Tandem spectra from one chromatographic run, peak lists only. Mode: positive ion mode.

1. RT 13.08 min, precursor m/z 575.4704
peak_list = [(575.4620,100),(573.4901,8),(573.4422,7),(573.3909,3),(572.4575,2),(320.2248,6),(319.2249,14),(217.1900,2),(169.0564,3),(122.0981,2)]

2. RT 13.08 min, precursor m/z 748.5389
peak_list = [(748.5286,100),(744.5334,17),(689.5068,21),(688.5087,29),(576.3843,14),(562.4097,15),(320.1495,39),(251.0902,19),(233.0816,19),(228.0890,14)]

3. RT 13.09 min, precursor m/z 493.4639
peak_list = [(493.4586,100),(491.4160,9),(490.8095,4),(453.7757,7),(431.8257,7),(347.1834,5),(245.2415,6),(164.1561,6)]

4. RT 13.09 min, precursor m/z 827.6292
peak_list = [(827.6172,100),(825.5935,46),(719.4689,11),(552.2760,9),(477.3158,10),(396.1934,10),(389.2050,10),(388.2442,21),(346.2174,10),(345.2167,27)]

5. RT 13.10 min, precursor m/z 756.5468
peak_list = [(697.5170,34),(696.5152,65),(645.4117,28),(644.4092,45),(584.3879,54),(321.1510,37),(320.1480,100),(302.1374,32),(292.1515,31),(274.1412,32)]

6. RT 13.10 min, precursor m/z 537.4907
peak_list = [(535.4655,100),(535.3649,7),(535.2517,10),(518.4768,6),(453.7784,8),(263.2507,7),(262.2562,8)]

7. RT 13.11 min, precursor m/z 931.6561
peak_list = [(931.6437,100),(929.6418,36),(928.6772,33),(872.6347,15),(871.6206,15),(503.2399,26),(390.1895,18),(372.1717,18),(323.1111,34),(305.1000,15)]

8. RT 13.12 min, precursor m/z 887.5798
peak_list = [(887.5670,80),(610.2731,19),(609.2692,58),(608.2610,18),(593.2639,10),(592.2622,47),(591.2600,100),(559.2326,21),(549.2479,19),(531.2394,27)]

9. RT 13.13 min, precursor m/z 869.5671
peak_list = [(869.5555,100),(867.5832,2),(865.6115,2),(593.2621,10),(592.2609,34),(591.2584,77),(533.2476,2),(531.2350,4)]

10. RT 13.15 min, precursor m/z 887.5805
peak_list = [(887.5705,96),(610.2746,24),(609.2722,50),(608.2631,19),(593.2661,11),(592.2649,42),(591.2627,100),(559.2355,20),(549.2502,21),(531.2405,26)]

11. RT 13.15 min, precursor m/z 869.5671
peak_list = [(869.5565,100),(594.2753,2),(593.2661,12),(592.2629,41),(591.2603,82),(533.2556,2),(531.2363,2)]

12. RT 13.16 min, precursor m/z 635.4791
peak_list = [(635.4821,100),(633.5317,15),(633.4199,18),(632.4432,10),(632.3383,8),(607.4722,8),(597.4992,9),(432.1039,7),(354.2374,7),(225.0725,9)]

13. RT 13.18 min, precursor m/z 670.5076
peak_list = [(670.5006,100),(667.5075,7),(559.3840,15),(558.3817,27),(497.3855,6),(447.2507,12),(446.2481,18),(337.2378,9),(334.1251,6),(177.0879,6)]

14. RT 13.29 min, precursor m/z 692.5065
peak_list = [(692.4994,100),(690.5278,2),(689.5578,1),(689.5178,1),(676.4901,1),(674.4792,1),(414.1893,2),(413.1912,1),(412.1837,2),(243.0730,1)]

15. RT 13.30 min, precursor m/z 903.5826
peak_list = [(903.5746,100),(901.6478,15),(885.5576,21),(826.5388,12),(631.2536,15),(626.3009,11),(625.2988,30),(624.2902,17),(581.2253,16),(555.2250,19)]

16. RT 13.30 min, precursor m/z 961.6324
peak_list = [(961.6212,100),(959.6636,70),(958.6602,53),(901.6031,9),(692.4975,9),(444.2388,9),(406.1876,16),(367.1404,10),(349.1259,15),(303.1268,9)]

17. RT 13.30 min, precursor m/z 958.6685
peak_list = [(958.6573,100),(956.6402,38),(955.6287,10),(423.2039,16),(407.1884,14),(388.1765,11),(367.1393,11),(360.1808,12),(349.1299,17),(331.1191,10)]

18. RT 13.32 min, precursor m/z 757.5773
peak_list = [(757.5684,100),(755.6199,8),(692.5051,8),(646.4379,8),(645.4396,7),(516.3862,7),(515.3808,18),(432.2357,18),(431.2544,13),(146.1173,7)]

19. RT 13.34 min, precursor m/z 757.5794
peak_list = [(757.5682,100),(755.5467,9),(646.4521,21),(645.4370,16),(544.3549,16),(533.3220,10),(515.3787,17),(432.2336,8),(431.2582,13),(146.1184,9)]

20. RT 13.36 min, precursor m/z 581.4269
peak_list = [(581.4223,100),(579.5270,22),(579.4428,9),(578.4897,7),(578.4402,12),(341.2179,13),(323.2098,6),(313.1815,12),(180.0997,14),(100.0775,6)]

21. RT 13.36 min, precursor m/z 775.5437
peak_list = [(775.5366,100),(773.5832,11),(719.4733,6),(717.5358,5),(701.2073,5),(664.4221,6),(663.4014,12),(335.2202,5),(267.0845,10),(146.1198,7)]

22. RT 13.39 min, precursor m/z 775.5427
peak_list = [(775.5402,100),(773.5912,11),(773.5537,9),(773.4180,9),(664.4093,10),(663.4040,22),(605.4104,8),(533.2659,9),(285.0987,16),(267.0881,12)]

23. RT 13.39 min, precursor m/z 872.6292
peak_list = [(872.6210,100),(870.6007,45),(869.5635,23),(815.5640,14),(592.2670,19),(591.2614,14),(323.1131,31),(305.1005,25),(277.1050,17),(259.0943,24)]

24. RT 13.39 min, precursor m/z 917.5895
peak_list = [(917.5761,100),(915.7905,10),(915.7272,10),(915.6120,18),(913.5900,11),(640.2761,15),(639.2877,22),(553.2722,22),(552.2673,35),(551.2639,94)]

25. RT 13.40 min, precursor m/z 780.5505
peak_list = [(778.5482,100),(777.5554,87),(776.5272,22),(606.4179,14),(290.1030,22),(285.1004,16),(269.0911,15),(267.0887,35),(221.0779,16),(146.1167,17)]

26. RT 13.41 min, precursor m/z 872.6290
peak_list = [(872.6233,100),(870.6099,24),(869.5648,17),(816.5765,17),(815.5666,26),(593.2707,19),(324.1185,18),(323.1136,52),(305.1045,46),(259.0963,16)]

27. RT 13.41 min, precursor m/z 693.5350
peak_list = [(693.5281,100),(691.5210,7),(691.4671,17),(690.6881,6),(690.5605,6),(411.2789,11),(353.2474,5),(323.2970,5),(128.1097,6),(100.1157,5)]

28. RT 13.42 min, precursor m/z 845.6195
peak_list = [(845.6146,100),(843.6146,59),(842.6513,13),(733.4895,13),(673.4659,18),(565.2435,9),(297.0990,11),(279.0892,12),(235.0934,12),(146.1200,15)]

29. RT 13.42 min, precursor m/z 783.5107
peak_list = [(783.5035,100),(781.6005,7),(781.5522,4),(780.6768,4),(780.5828,5),(780.5369,7),(779.5440,3),(403.2448,7),(201.1310,3),(146.1191,4)]

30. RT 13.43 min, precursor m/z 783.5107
peak_list = [(783.5065,100),(781.5767,2),(781.5239,1),(780.7600,2),(780.6550,1),(780.6107,1),(779.5634,2),(601.3696,2),(403.2500,3),(146.1167,1)]

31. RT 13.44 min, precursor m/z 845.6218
peak_list = [(845.6154,100),(843.6163,26),(842.6504,14),(785.5922,8),(784.5931,9),(783.6019,6),(734.5015,7),(673.4697,6),(565.2578,7),(279.0901,6)]

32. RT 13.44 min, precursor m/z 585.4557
peak_list = [(585.4508,100),(583.6094,7),(583.4536,6),(583.2940,15),(582.3853,6),(582.2885,9),(459.3401,9),(283.1905,12)]

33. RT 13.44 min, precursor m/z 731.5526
peak_list = [(731.5464,100),(729.7090,7),(729.6140,11),(729.5722,8),(729.5476,8),(729.3872,7),(728.5245,8),(368.3831,8),(215.1454,7),(146.1195,14)]

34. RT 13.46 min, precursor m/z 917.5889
peak_list = [(917.5764,100),(831.5656,8),(830.5707,9),(640.2861,12),(639.2817,19),(607.2534,9),(579.2588,11),(553.2728,21),(552.2698,68),(551.2651,88)]

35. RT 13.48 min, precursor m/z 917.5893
peak_list = [(831.5683,6),(830.5681,12),(640.2812,9),(639.2796,15),(607.2529,9),(579.2567,6),(554.2703,6),(553.2732,18),(552.2683,65),(551.2634,100)]

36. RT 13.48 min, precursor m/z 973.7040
peak_list = [(973.6910,100),(971.6590,73),(970.6563,61),(914.6591,12),(913.6679,14),(910.6318,9),(418.1806,20),(400.1746,14),(372.1931,8),(351.1084,17)]

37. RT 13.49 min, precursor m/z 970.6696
peak_list = [(970.6556,100),(968.7245,16),(967.6543,12),(913.6606,12),(911.6405,11),(910.6367,16),(418.1788,16),(400.1742,17),(351.1087,14),(305.1061,13)]

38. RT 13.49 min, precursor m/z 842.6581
peak_list = [(842.6526,81),(840.6323,33),(786.5921,29),(785.5763,68),(733.4843,54),(673.4589,45),(297.0969,64),(279.0830,100),(233.0798,42),(146.1136,28)]

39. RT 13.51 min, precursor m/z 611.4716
peak_list = [(611.4655,100),(609.4960,2),(609.2861,2),(608.5816,3),(608.5198,2),(486.3266,2),(364.3546,3),(304.2356,3),(119.0860,3),(109.1021,5)]

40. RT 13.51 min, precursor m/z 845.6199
peak_list = [(845.6085,100),(843.6018,8),(842.6443,15),(786.5931,8),(785.5933,18),(673.4628,8),(565.2517,7),(561.3408,6),(279.0886,22),(235.0921,7)]

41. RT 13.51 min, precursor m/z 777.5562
peak_list = [(775.5252,100),(717.5366,37),(665.4325,26),(664.4160,39),(267.1069,40),(267.0826,49),(199.1336,42),(181.1252,27),(146.1165,45),(143.0722,59)]

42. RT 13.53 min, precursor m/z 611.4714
peak_list = [(611.4643,100),(609.5865,2),(609.5138,4),(609.4147,17),(608.6036,3),(608.5184,2),(608.4775,3),(569.4824,3),(485.3202,8),(232.2209,3)]

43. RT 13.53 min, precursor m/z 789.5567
peak_list = [(789.5450,100),(787.5831,18),(786.5842,14),(786.5087,14),(785.5062,26),(678.4390,7),(677.4218,15),(617.3957,8),(279.0881,8),(235.0952,7)]

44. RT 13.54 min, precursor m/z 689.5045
peak_list = [(689.4963,100),(687.5154,17),(686.3802,6),(579.3831,6),(577.3660,42),(465.2469,12),(255.1089,4),(137.0950,6),(128.1121,5)]

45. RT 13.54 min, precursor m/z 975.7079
peak_list = [(975.7009,29),(973.6910,100),(972.6595,16),(971.6582,29),(914.6661,10),(913.6625,11),(911.6393,7),(354.1729,7),(351.1031,9),(333.0902,15)]

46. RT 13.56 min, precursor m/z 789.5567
peak_list = [(787.5855,89),(786.5814,100),(785.4974,33),(730.5290,32),(729.5303,36),(678.4230,36),(677.4210,57),(674.4684,30),(505.2728,32),(279.0876,38)]

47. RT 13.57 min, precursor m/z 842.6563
peak_list = [(842.6438,65),(840.6310,49),(840.5825,29),(783.5797,32),(733.4713,33),(671.4617,29),(567.2207,29),(297.0977,58),(279.0825,100),(235.0943,28)]

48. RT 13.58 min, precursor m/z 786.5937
peak_list = [(786.5826,100),(784.5001,25),(783.5002,50),(730.5361,30),(729.5258,50),(677.4221,46),(617.3997,37),(297.0983,23),(279.0854,82),(207.1012,26)]

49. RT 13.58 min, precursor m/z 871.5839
peak_list = [(871.5720,100),(594.2822,63),(593.2766,91),(592.2668,37),(553.2767,32),(534.2534,23),(533.2531,40),(323.1104,40),(305.1038,36),(146.1181,21)]

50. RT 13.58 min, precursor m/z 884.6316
peak_list = [(884.6208,100),(610.2729,20),(609.2692,47),(608.2687,22),(592.2620,17),(591.2644,33),(559.2380,14),(549.2474,21),(548.2425,13),(374.1619,19)]

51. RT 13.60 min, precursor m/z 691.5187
peak_list = [(691.5120,100),(689.6318,5),(689.4989,38),(688.5400,6),(580.3858,9),(579.3854,20),(578.3724,11),(577.3705,13),(467.2625,9),(465.2440,10)]

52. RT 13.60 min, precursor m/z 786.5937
peak_list = [(786.5878,78),(729.5271,55),(678.4291,23),(677.4225,36),(617.4037,59),(505.2737,23),(297.0984,29),(279.0871,100),(235.0992,23),(207.1006,27)]

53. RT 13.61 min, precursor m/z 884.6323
peak_list = [(884.6238,100),(825.6093,14),(824.5947,15),(609.2714,29),(592.2627,11),(591.2701,17),(549.2539,18),(375.1655,11),(302.1735,13),(122.0964,11)]

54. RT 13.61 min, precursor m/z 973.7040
peak_list = [(973.6943,100),(971.6653,27),(970.6615,61),(913.6707,14),(911.6368,7),(425.1874,7),(418.1798,11),(372.1811,11),(351.1065,12),(333.0904,8)]

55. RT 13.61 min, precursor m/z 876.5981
peak_list = [(876.5938,100),(873.6365,47),(872.6208,43),(872.5779,68),(594.2776,36),(593.2770,45),(323.1140,89),(305.0986,37),(287.0906,36),(277.1030,56)]

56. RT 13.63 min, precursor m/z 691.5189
peak_list = [(691.5110,100),(689.5003,22),(688.6487,4),(688.5738,6),(635.4623,4),(580.3898,12),(579.3875,34),(577.3701,9),(467.2600,5),(465.2449,5)]

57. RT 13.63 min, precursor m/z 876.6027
peak_list = [(874.6478,26),(873.5804,62),(872.5777,65),(595.2841,29),(594.2767,56),(593.2761,39),(534.2534,23),(323.1118,100),(305.1051,41),(287.0934,26)]

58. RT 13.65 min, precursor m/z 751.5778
peak_list = [(751.5696,100),(749.6176,7),(749.5205,10),(748.5919,7),(747.5662,7),(711.3713,12),(709.3785,16),(469.3185,12),(136.1102,6),(122.0965,7)]

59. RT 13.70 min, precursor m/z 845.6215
peak_list = [(843.6531,39),(785.5943,39),(733.4907,42),(505.2279,40),(297.0956,81),(280.0910,46),(279.0884,100),(261.0757,39),(251.0897,57),(207.1038,39)]

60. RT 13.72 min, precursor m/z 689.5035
peak_list = [(687.5500,37),(687.4865,22),(686.8580,22),(686.3582,20),(579.3878,18),(578.3766,25),(577.3641,100),(467.2583,17),(465.2406,38),(353.1167,19)]

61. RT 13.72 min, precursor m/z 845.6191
peak_list = [(843.6914,27),(787.5948,25),(785.6035,28),(733.4830,31),(504.2333,28),(297.0941,58),(280.0871,50),(279.0848,100),(261.0746,24),(235.0944,22)]

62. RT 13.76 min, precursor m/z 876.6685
peak_list = [(874.5828,36),(873.5806,75),(872.5735,100),(595.2800,45),(594.2769,93),(593.2722,86),(592.2678,17),(535.2646,12),(534.2592,36),(533.2567,16)]

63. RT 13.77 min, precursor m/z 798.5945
peak_list = [(798.5917,100),(796.5536,10),(795.6089,19),(794.5888,8),(687.4714,19),(686.4650,28),(575.3394,10),(535.4344,10),(408.0324,8),(273.1943,8)]

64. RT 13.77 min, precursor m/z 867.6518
peak_list = [(595.2866,4),(594.2832,26),(593.2811,100),(592.2744,54),(534.2597,9),(533.2585,30),(520.2484,3),(459.2133,2)]

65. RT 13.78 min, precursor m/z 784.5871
peak_list = [(784.5845,22),(707.5398,16),(617.4175,21),(505.2813,18),(297.0977,56),(279.0916,100),(261.0726,18),(251.0945,18),(233.0841,31),(122.0952,16)]

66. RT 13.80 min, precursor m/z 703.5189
peak_list = [(703.5192,100),(701.6047,7),(701.5528,6),(700.5251,6),(593.3934,6),(592.3939,17),(591.3914,20),(479.2624,9),(478.3488,5),(146.1164,6)]

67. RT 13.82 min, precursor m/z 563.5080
peak_list = [(563.5028,100),(561.5529,1),(561.4945,3),(561.3979,2),(560.5005,1),(560.3898,1),(556.1375,1),(509.5913,1),(209.1169,1),(192.0762,1)]

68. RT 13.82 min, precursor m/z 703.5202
peak_list = [(703.5126,100),(701.5561,2),(701.4874,3),(700.5264,2),(593.3970,2),(592.3879,14),(591.3871,23),(517.3209,2),(480.2662,5),(479.2616,11)]

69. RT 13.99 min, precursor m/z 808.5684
peak_list = [(806.5176,3),(150.1299,4),(148.1142,10),(147.1215,10),(147.0891,12),(146.1188,100),(146.0373,5),(142.1249,5)]

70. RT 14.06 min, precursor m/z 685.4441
peak_list = [(685.4359,100),(682.5663,1),(552.3307,1),(253.0712,1)]

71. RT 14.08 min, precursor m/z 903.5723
peak_list = [(903.5623,100),(885.5501,14),(631.2490,21),(626.2647,22),(625.2631,33),(608.2600,39),(607.2513,83),(589.2441,23),(547.2337,22),(245.0975,22)]

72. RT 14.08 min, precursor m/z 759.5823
peak_list = [(759.5723,100),(757.3800,9),(756.5696,6),(663.4543,6),(648.4512,8),(647.4444,22),(551.3217,5),(536.3195,5),(535.3220,6),(94.0691,7)]

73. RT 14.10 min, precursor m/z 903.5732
peak_list = [(631.2515,34),(626.2657,14),(625.2629,38),(624.2574,14),(608.2570,45),(607.2515,100),(589.2391,20),(575.2263,13),(548.2366,16),(547.2298,31)]

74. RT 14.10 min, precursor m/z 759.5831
peak_list = [(759.5718,100),(649.4500,3),(648.4506,7),(647.4476,24),(551.3282,2),(536.3315,3),(535.3211,13),(517.3095,3),(423.1964,3),(122.0941,3)]

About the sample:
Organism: Cyanobacteria
Acquired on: maXis
Preparation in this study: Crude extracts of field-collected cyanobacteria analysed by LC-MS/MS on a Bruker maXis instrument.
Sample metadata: material: field-collected marine cyanobacteria crude extract; method: maXis LC-MS/MS
Title: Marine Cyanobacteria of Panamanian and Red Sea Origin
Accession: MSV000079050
